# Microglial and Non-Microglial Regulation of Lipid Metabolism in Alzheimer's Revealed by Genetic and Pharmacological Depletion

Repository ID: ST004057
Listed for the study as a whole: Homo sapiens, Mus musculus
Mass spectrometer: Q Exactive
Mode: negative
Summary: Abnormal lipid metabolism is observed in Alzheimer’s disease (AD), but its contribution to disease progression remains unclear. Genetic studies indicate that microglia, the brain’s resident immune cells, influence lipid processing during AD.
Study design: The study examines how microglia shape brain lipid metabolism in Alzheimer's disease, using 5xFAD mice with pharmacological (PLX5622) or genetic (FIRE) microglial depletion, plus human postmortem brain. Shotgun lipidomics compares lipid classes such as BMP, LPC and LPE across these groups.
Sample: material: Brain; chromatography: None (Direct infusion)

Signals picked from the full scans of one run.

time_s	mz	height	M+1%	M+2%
94	839.635	1.2e5	-	-
94	820.462	1.2e5	-	-
94	654.944	1.2e5	-	-
94	814.718	1.1e5	-	-
94	785.486	1.1e5	-	-
94	720.936	1.1e5	-	-
94	554.951	1.1e5	-	-
94	870.924	8.1e4	-	-
94	769.498	7.7e4	-	-
94	642.942	7.6e4	-	-
94	960.931	7.0e4	-	-
94	766.535	2.7e6	45	-
94	788.540	2.6e6	49	-
94	840.526	1.3e6	49	25
94	883.529	7.1e5	44	-
94	878.598	6.6e5	54	-
94	778.556	5.1e5	49	-
94	818.484	4.8e5	-	-
94	716.519	4.5e5	45	-
94	766.392	4.2e5	43	55
94	846.554	4.1e5	54	-
94	681.470	3.6e5	45	37
94	832.603	3.4e5	44	-
94	866.542	2.6e5	45	-
94	814.549	2.4e5	46	-
94	863.561	1.7e5	60	-
94	909.545	1.4e5	57	-
94	850.605	1.4e5	47	-
94	872.589	1.1e5	-	-
94	918.592	1.1e5	72	-
94	895.577	9.1e4	-	-
94	702.540	8.9e4	-	-
94	902.635	6.9e4	-	-
94	732.551	6.9e4	-	-
94	874.603	6.6e4	-	-
94	900.482	6.4e4	-	-
94	866.515	5.8e4	-	-
94	903.520	5.4e4	-	-
95	709.437	2.4e6	-	-
95	845.642	1.7e6	56	42
95	823.577	1.6e6	-	-
95	844.558	1.5e6	-	-
95	722.510	1.5e6	-	-
95	836.615	1.0e6	64	13
95	817.531	7.6e5	21	29
95	803.515	7.5e5	-	-
95	891.638	6.5e5	-	-
95	857.514	6.4e5	47	17
95	826.487	4.9e5	-	-
95	688.479	4.7e5	-	-
95	780.527	3.8e5	63	-
95	773.528	3.6e5	-	-
95	631.504	3.1e5	42	-
95	792.527	3.0e5	63	-
95	794.563	3.0e5	-	-
95	777.561	2.7e5	-	-
95	886.603	2.7e5	-	-
95	783.488	2.7e5	-	-
95	830.519	2.6e5	-	-
95	657.519	2.6e5	39	-
95	756.588	2.4e5	50	-
95	905.618	2.1e5	-	-
95	858.618	2.0e5	-	-
95	902.598	1.7e5	-	-
95	761.513	1.7e5	-	-
95	745.434	1.7e5	-	-
95	778.475	1.7e5	58	78
95	865.497	1.7e5	-	-
95	763.522	1.4e5	-	-
95	831.547	1.3e5	-	-
95	820.621	1.3e5	-	-
95	892.613	1.3e5	-	-
95	878.494	1.3e5	-	-
95	528.306	1.3e5	-	-
95	793.557	1.3e5	-	-
95	881.535	1.2e5	-	-
95	603.473	1.2e5	-	-
95	871.558	1.1e5	-	-
95	737.532	1.1e5	-	-
95	830.482	1.0e5	-	-
95	795.530	1.0e5	-	-
95	874.485	9.8e4	-	-
95	734.530	9.8e4	-	-
95	843.627	9.6e4	-	-
95	692.938	8.2e4	-	-
95	874.649	7.9e4	-	-
95	628.379	7.8e4	-	-
95	751.425	7.6e4	-	-
95	834.575	7.3e4	-	-
95	783.569	7.2e4	-	-
95	807.569	6.6e4	-	-
95	792.933	6.5e4	-	-
95	506.322	5.8e4	-	-
95	884.444	5.5e4	-	-
95	679.503	2.4e5	44	-
95	830.624	1.0e5	-	-
95	809.588	5.6e4	-	-
97	850.519	6.4e4	-	-
97	655.504	5.1e4	-	-
98	787.525	2.0e5	-	-
98	692.939	6.3e4	-	-
99	890.680	6.0e4	-	-
99	898.485	5.7e4	-	-
99	917.510	5.3e4	-	-
100	781.556	8.4e4	-	-
100	704.941	5.9e4	-	-
100	970.917	4.9e4	-	-
100	858.550	4.6e4	-	-
100	783.529	5.1e4	-	-
102	833.503	6.2e4	-	-
102	976.925	6.1e4	-	-
102	685.587	5.7e4	-	-
102	780.407	5.2e4	-	-
103	868.539	4.7e4	-	-
105	730.562	5.7e4	-	-
105	860.937	4.9e4	-	-
105	718.530	4.6e4	-	-
107	838.631	7.1e4	-	-
108	848.516	4.9e4	-	-
109	642.942	5.0e4	-	-
109	741.500	4.7e4	-	-
110	787.526	1.9e5	-	-
110	844.484	6.0e4	-	-
110	711.451	5.0e4	-	-
111	748.523	2.3e5	-	-
111	604.513	5.6e4	-	-
111	659.943	4.7e4	-	-
112	754.512	5.2e4	-	-
112	818.579	4.8e4	-	-
113	923.608	5.4e4	-	-
115	856.533	5.0e4	-	-
116	602.516	9.5e4	-	-
117	704.941	5.8e4	-	-
117	748.524	2.8e5	-	-
117	721.500	6.0e4	-	-
117	886.441	5.9e4	-	-
117	642.942	4.5e4	-	-
118	850.507	4.5e4	-	-
119	718.531	5.3e4	-	-
119	880.607	5.3e4	-	-
119	832.515	6.1e4	65	-
120	724.429	5.1e4	-	-
120	838.535	4.9e4	-	-
121	809.562	4.7e4	-	-
122	819.546	6.5e4	-	-
122	864.564	5.9e4	-	-
122	846.478	4.5e4	-	-
123	851.608	5.9e4	-	-
123	772.581	5.7e4	-	-
123	898.485	5.7e4	-	-
123	509.953	5.1e4	-	-
123	689.482	4.9e4	-	-
123	845.606	4.8e4	-	-
123	900.482	4.7e4	-	-
123	874.649	4.7e4	-	-
123	527.444	4.7e4	-	-
123	673.477	4.6e4	-	-
123	776.477	4.6e4	-	-
123	787.526	1.6e5	-	-
124	776.545	1.1e5	-	-
124	506.322	6.0e4	-	-
124	730.562	5.3e4	-	-
124	781.556	5.1e4	-	-
125	768.512	8.1e4	-	-
127	876.583	5.2e4	-	-
127	659.944	4.7e4	-	-
127	809.588	4.7e4	-	-
127	805.471	4.9e4	-	-
128	787.527	1.8e5	-	-
128	642.942	7.4e4	-	-
128	904.513	5.3e4	-	-
128	833.502	5.1e4	-	-
128	895.577	4.8e4	-	-
128	685.588	4.8e4	-	-
128	886.441	4.8e4	-	-
128	847.502	4.6e4	-	-
128	906.593	4.5e4	-	-
129	798.556	1.7e5	-	-
130	776.546	6.1e4	-	-
134	588.953	5.7e4	-	-
134	768.512	5.1e4	-	-
134	952.928	4.8e4	-	-
134	558.403	6.0e4	-	-
134	504.955	5.3e4	-	-
134	921.925	4.6e4	-	-
138	787.525	1.5e5	-	-
138	848.650	1.4e5	-	-
138	785.486	5.2e4	-	-
138	806.499	4.8e4	-	-
138	798.555	1.7e5	-	-
138	592.945	5.2e4	-	-
138	851.493	5.0e4	-	-
138	711.451	4.5e4	-	-
139	780.512	1.1e5	-	-
139	848.516	5.9e4	-	-
140	776.546	1.2e5	-	-
140	718.525	5.7e4	-	-
140	814.719	5.5e4	-	-
140	830.518	1.9e5	-	-
140	792.527	1.7e5	-	-
140	743.539	1.1e5	-	-
140	943.503	8.0e4	-	-
140	782.563	6.2e4	-	-
140	792.565	5.8e4	-	-
140	895.483	5.2e4	-	-
141	842.623	1.1e5	-	-
141	795.530	6.2e4	-	-
141	806.566	5.7e4	-	-
141	877.528	5.3e4	-	-
141	898.505	5.1e4	-	-
141	754.493	4.8e4	-	-
141	781.556	4.8e4	-	-
141	825.928	4.6e4	-	-
142	850.519	6.4e4	-	-
143	724.429	5.6e4	-	-
143	800.562	4.5e4	-	-
144	850.507	4.6e4	-	-
144	872.634	5.6e4	48	-
144	542.949	5.2e4	-	-
145	746.556	4.9e4	-	-
146	544.314	1.5e5	-	-
146	776.554	1.5e5	-	-
146	782.525	7.0e4	-	-
146	590.497	4.8e4	-	-
147	787.526	1.7e5	-	-
147	795.566	8.6e4	-	-
147	780.564	8.3e4	-	-
147	850.605	8.0e4	50	-
147	844.602	7.5e4	54	-
147	609.946	5.3e4	-	-
147	726.453	5.2e4	-	-
147	770.566	4.9e4	-	-
147	823.539	4.8e4	-	-
147	812.514	1.1e5	-	-
147	761.514	8.1e4	-	-
147	838.633	6.0e4	-	-
149	830.624	5.7e4	-	-
149	855.520	4.8e4	-	-
150	730.562	5.2e4	-	-
151	863.562	9.5e4	-	-
151	822.558	9.4e4	-	-
151	876.665	7.6e4	-	-
151	781.511	4.9e4	-	-
151	776.495	4.8e4	-	-
151	545.318	4.7e4	-	-
151	760.483	4.6e4	-	-
151	880.605	4.5e4	-	-
152	776.552	1.2e5	-	-
152	878.493	8.4e4	-	-
152	546.311	5.2e4	-	-
152	626.948	5.0e4	-	-
152	689.482	4.5e4	-	-
153	936.915	5.0e4	-	-
153	788.939	5.0e4	-	-
153	910.934	4.9e4	-	-
153	538.956	4.7e4	-	-
153	670.939	4.7e4	-	-
154	558.403	5.1e4	-	-
154	776.939	5.1e4	-	-
155	876.583	5.7e4	-	-
155	798.555	2.5e5	-	-
155	848.590	7.4e4	-	-
155	867.545	6.9e4	-	-
155	793.555	6.9e4	-	-
155	752.555	6.7e4	-	-
156	837.637	1.2e5	-	-
156	866.652	1.2e5	-	-
156	850.519	6.4e4	-	-
156	813.538	6.2e4	-	-
156	874.649	4.6e4	-	-
157	776.555	1.6e5	-	-
157	894.479	1.1e5	-	-
157	872.516	6.5e4	-	-
157	524.296	4.7e4	-	-
157	718.532	4.6e4	-	-
158	892.613	7.7e4	-	-
158	813.517	7.4e4	-	-
158	814.718	5.0e4	-	-
158	877.528	4.5e4	-	-
158	709.939	5.3e4	-	-
159	870.553	9.7e4	-	-
159	858.654	5.2e4	-	-
159	880.607	4.8e4	-	-
159	864.564	5.3e4	-	-
161	792.564	6.6e4	-	-
162	746.556	5.3e4	-	-
163	886.919	1.1e5	-	-
163	776.939	5.5e4	-	-
163	955.926	4.8e4	-	-
163	638.949	4.8e4	-	-
164	558.403	5.6e4	-	-
165	720.936	1.2e5	-	-
165	670.939	6.8e4	-	-
165	770.932	6.5e4	-	-
165	921.925	6.3e4	-	-
165	504.954	5.9e4	-	-
165	752.942	5.3e4	-	-
165	910.934	5.0e4	-	-
165	987.916	5.0e4	58	-
165	726.942	5.0e4	-	-
165	676.945	4.6e4	-	-
165	810.941	4.6e4	-	-
165	852.934	4.6e4	-	-
165	888.932	4.6e4	-	-
166	538.956	5.2e4	-	-
167	952.928	5.9e4	-	-
169	567.443	4.8e4	-	-
169	823.559	7.2e4	-	-
169	765.537	6.4e4	-	-
169	542.949	6.3e4	-	-
169	792.565	5.2e4	-	-
169	875.925	4.9e4	-	-
169	726.453	4.7e4	-	-
170	812.533	1.2e5	-	-
170	946.577	5.9e4	-	-
170	785.486	4.8e4	-	-
171	843.527	1.1e5	-	-
171	772.582	4.8e4	-	-
172	744.551	2.7e5	-	-
172	837.532	1.9e5	17	-
172	794.562	1.6e5	68	-
172	818.542	1.1e5	-	-
172	858.618	1.1e5	-	-
172	870.553	1.0e5	-	-
172	780.552	9.3e4	48	-
172	831.546	6.8e4	-	-
172	737.532	6.7e4	-	-
172	528.306	6.0e4	-	-
172	724.429	5.6e4	-	-
172	809.562	5.0e4	-	-
172	858.654	5.0e4	-	-
172	780.527	2.1e5	-	-
172	787.526	1.6e5	-	-
172	863.562	1.0e5	-	-
172	768.512	8.7e4	-	-
172	793.555	7.1e4	-	-
172	842.586	5.1e4	-	-
173	895.577	5.0e4	-	-
173	780.564	7.8e4	-	-
173	826.577	7.2e4	-	-
173	850.508	4.8e4	-	-
173	823.540	4.7e4	-	-
174	817.574	9.7e4	-	-
174	752.556	5.8e4	-	-
174	795.530	5.3e4	-	-
174	800.477	7.5e4	-	-
174	850.566	5.4e4	-	-
174	898.505	5.0e4	-	-
174	524.296	4.8e4	-	-
175	815.553	7.2e4	-	-
175	808.558	5.9e4	-	-
175	760.413	5.4e4	-	-
175	908.920	5.2e4	-	-
177	558.403	4.8e4	-	-
177	638.949	5.0e4	-	-
178	825.520	6.5e4	-	-
179	798.556	2.2e5	-	-
179	839.558	1.8e5	-	-
179	836.633	1.6e5	83	65
179	863.634	1.5e5	-	-
179	737.393	9.7e4	-	-
179	822.557	9.4e4	-	-
179	753.500	7.3e4	60	-
179	752.548	7.0e4	-	-
179	740.497	6.9e4	-	-
179	805.471	5.2e4	-	-
180	804.506	3.0e5	-	-
180	806.586	2.7e5	45	-
180	742.535	2.6e5	-	-
180	762.517	2.0e5	42	-
180	787.527	1.9e5	-	-
180	760.510	1.8e5	-	-
180	701.528	1.7e5	-	-
180	754.571	1.6e5	-	-
180	819.627	1.4e5	-	-
180	882.527	1.3e5	-	-
180	717.523	1.3e5	-	-
180	592.946	1.1e5	-	-
180	822.537	1.0e5	-	-
180	724.519	9.8e4	-	-
180	739.506	9.0e4	-	-
180	681.440	8.8e4	-	-
180	850.518	7.8e4	-	-
180	942.922	7.7e4	-	-
180	909.545	7.6e4	-	-
180	916.506	7.6e4	-	-
180	725.934	7.0e4	-	-
180	675.938	6.8e4	-	-
180	878.493	6.5e4	75	-
180	872.589	6.3e4	-	-
180	795.530	6.0e4	-	-
180	903.520	5.7e4	-	-
180	856.496	5.4e4	-	-
180	877.668	4.9e4	-	-
180	747.432	4.8e4	-	-
180	851.609	4.8e4	-	-
180	952.928	4.8e4	-	-
180	953.835	4.7e4	-	-
180	709.940	5.8e4	-	-
180	875.924	5.7e4	-	-
